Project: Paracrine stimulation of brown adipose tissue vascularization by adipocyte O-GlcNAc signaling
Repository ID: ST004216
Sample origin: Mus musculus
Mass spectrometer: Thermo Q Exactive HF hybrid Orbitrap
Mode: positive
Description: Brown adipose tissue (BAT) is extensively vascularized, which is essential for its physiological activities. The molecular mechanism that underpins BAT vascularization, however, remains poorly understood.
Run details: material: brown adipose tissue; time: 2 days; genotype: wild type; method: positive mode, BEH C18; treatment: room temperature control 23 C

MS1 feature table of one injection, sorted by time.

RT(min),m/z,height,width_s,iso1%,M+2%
12.87,102.970,1.4e6,4,-,-
12.87,304.618,5.4e5,2,-,-
12.87,292.618,3.7e5,2,-,-
12.87,136.062,3.6e5,8,-,-
12.88,149.003,4.8e6,5,4,-
12.88,121.008,2.7e6,5,-,-
12.88,153.034,1.1e6,5,-,-
12.88,570.283,6.5e5,3,32,-
12.88,522.284,4.7e5,3,-,-
12.88,280.619,4.4e5,2,-,-
12.88,151.055,3.5e5,5,-,-
12.88,181.029,3.4e5,4,-,-
12.88,135.957,3.3e5,5,-,-
12.89,100.510,4.7e5,4,-,-
12.90,107.028,2.9e6,6,-,-
12.90,99.512,1.4e6,4,-,-
12.91,157.978,3.6e5,9,-,-
12.92,93.013,1.8e6,8,-,-
12.92,139.953,4.4e5,6,-,-
12.92,224.128,3.7e5,18,-,-
12.93,116.984,5.4e5,6,-,-
12.93,145.990,5.3e5,24,-,-
12.93,121.966,4.9e5,16,-,-
12.93,161.998,3.2e5,5,-,-
12.94,182.024,4.2e6,5,4,-
12.94,136.990,1.6e6,7,-,-
12.94,135.982,1.2e6,7,-,-
12.94,102.968,6.8e5,6,-,-
12.94,116.964,4.6e5,7,-,-
12.94,177.993,4.6e5,10,-,-
12.94,148.954,4.2e5,8,-,-
12.94,87.960,3.0e5,9,-,-
12.95,213.959,7.4e5,10,-,-
12.95,151.001,5.7e5,5,-,-
12.95,122.930,5.3e5,4,-,-
12.95,131.930,5.2e5,4,-,-
12.95,113.964,3.4e6,13,-,-
12.95,117.971,3.2e6,7,-,-
12.95,102.948,2.6e6,8,-,-
12.95,158.998,1.5e6,7,-,-
12.95,148.002,1.1e6,5,-,-
12.95,103.956,1.1e6,17,-,-
12.95,128.987,9.0e5,12,-,-
12.95,166.013,7.8e5,7,-,-
12.95,117.992,4.0e5,7,-,-
12.95,169.009,3.1e5,5,-,-
12.95,171.959,3.1e5,3,-,-
12.96,90.948,3.0e6,7,3,-
12.96,119.951,2.9e6,12,3,-
12.96,105.971,1.1e6,9,-,-
12.96,72.937,1.0e6,12,-,-
12.96,177.009,8.3e5,12,-,-
12.96,74.953,7.7e5,29,-,-
12.96,252.974,4.9e5,15,-,-
12.96,153.992,3.9e5,9,-,-
12.96,150.998,3.8e5,7,-,-
12.96,191.024,3.6e5,7,-,-
12.96,207.967,3.0e5,18,-,-
12.96,280.941,2.9e5,4,-,-
12.97,196.003,1.7e6,11,5,-
12.98,281.912,4.5e5,11,-,-
12.98,208.003,3.1e5,14,-,-
12.99,89.940,1.2e6,25,-,-
12.99,231.970,3.4e5,16,-,-
13.00,173.029,1.7e6,19,6,8
13.00,133.966,1.7e6,18,-,-
13.00,294.920,1.5e6,10,-,-
13.00,164.977,1.1e6,18,-,-
13.00,215.948,3.6e5,13,-,-
13.02,91.956,5.9e5,28,-,-
13.02,73.945,3.2e5,28,-,-
13.03,161.982,2.9e6,18,4,4
13.03,147.966,5.8e5,37,-,-
13.03,179.992,4.6e5,21,-,-
13.03,129.955,4.3e5,15,-,-
13.03,280.904,3.2e5,26,-,-
13.04,105.935,1.9e6,18,3,-
13.04,117.935,7.6e5,22,-,-
13.04,163.966,2.9e5,2,-,-
13.05,118.943,2.3e6,24,-,-
13.05,159.013,1.3e6,25,-,-
13.07,163.973,3.1e5,8,-,-
13.12,84.960,2.4e6,4,-,-
13.12,143.959,1.5e6,3,-,-
13.13,131.951,4.9e6,6,-,-
13.16,191.972,1.2e6,44,-,-
13.18,143.959,1.5e6,11,-,-
13.19,113.964,3.3e6,12,-,-
13.35,128.951,3.2e6,18,-,-
13.42,128.951,3.3e6,5,-,-
13.47,177.956,1.1e6,43,4,-
13.49,143.959,1.0e6,4,-,-
13.52,128.951,3.6e6,5,-,-
13.52,114.972,1.8e6,26,-,-
13.52,158.962,1.6e6,8,-,-
13.52,84.960,1.6e6,2,-,-
13.52,142.967,1.2e6,28,-,-
13.53,143.959,1.1e6,8,-,-
13.54,163.941,5.7e5,36,-,-
13.55,135.946,4.7e5,31,-,-
13.64,128.951,3.8e6,3,-,-
13.65,113.964,2.9e6,19,-,-
13.66,114.972,2.1e6,38,-,-
13.66,158.962,2.0e6,16,-,-
13.67,98.984,1.1e6,115,-,-
13.68,142.967,1.4e6,40,-,-
13.68,190.988,1.4e6,37,-,-
13.72,126.972,1.3e6,44,-,-
13.72,170.982,1.0e6,42,-,-
13.72,161.970,7.1e5,17,-,-
13.73,128.951,4.4e6,7,-,-
13.74,130.967,4.5e5,30,-,-
13.80,182.986,1.4e6,4,-,-
13.86,128.951,4.2e6,8,-,-
13.92,130.966,3.6e5,2,-,-
13.97,143.959,1.1e6,9,-,-
13.98,182.985,1.6e6,43,-,-
14.00,190.988,1.6e6,40,-,-
14.01,126.972,1.2e6,43,-,-
14.01,170.982,1.0e6,40,-,-
14.02,118.086,2.5e6,19,-,-
14.09,113.964,2.8e6,7,-,-
14.10,163.977,4.8e6,71,-,-
14.10,184.986,1.1e6,65,-,-
14.11,143.959,1.1e6,7,-,-
14.14,128.951,4.0e6,6,-,-
14.14,113.964,2.8e6,5,-,-
14.19,118.086,2.5e6,4,-,-
14.19,159.969,2.4e6,44,-,-
14.21,128.951,3.7e6,4,-,-
14.28,128.951,3.5e6,5,-,-
14.28,143.959,1.1e6,3,-,-
14.29,118.086,2.6e6,3,-,-
14.32,143.959,9.9e5,2,-,-
14.36,113.964,2.7e6,5,-,-
14.36,118.086,2.5e6,4,-,-
14.36,84.960,1.6e6,38,-,-
14.36,143.959,1.0e6,2,-,-
14.36,130.967,3.1e5,5,-,-
14.37,114.972,1.8e6,16,-,-
14.38,128.951,3.6e6,3,-,-
14.39,113.964,2.6e6,9,-,-
14.39,143.959,1.0e6,3,-,-
14.40,161.970,7.0e5,28,5,-
14.47,114.972,1.7e6,5,-,-
14.49,118.086,2.5e6,7,-,-
14.50,84.960,1.7e6,5,-,-
14.57,128.951,3.8e6,7,-,-
14.58,113.964,2.5e6,5,-,-
14.58,143.959,1.1e6,12,-,-
14.59,128.951,3.7e6,2,-,-
14.59,118.086,2.6e6,7,-,-
14.59,84.960,1.8e6,10,2,-
14.62,114.972,1.7e6,10,-,-
14.68,113.964,2.5e6,2,-,-
14.73,114.972,1.9e6,9,-,-
14.74,118.086,2.6e6,2,-,-
14.74,143.959,1.0e6,8,-,-
14.77,126.972,1.0e6,23,3,2
14.85,128.951,3.6e6,2,-,-
14.87,128.951,4.0e6,2,-,-
14.87,114.972,1.9e6,4,-,-
14.87,143.959,9.9e5,4,-,-
14.89,118.086,2.6e6,13,-,-
14.89,84.960,1.8e6,13,1,-
14.89,158.962,1.3e6,23,-,-
14.90,143.959,1.0e6,2,-,-
14.91,128.951,3.9e6,2,-,-
14.96,190.988,1.4e6,27,-,-
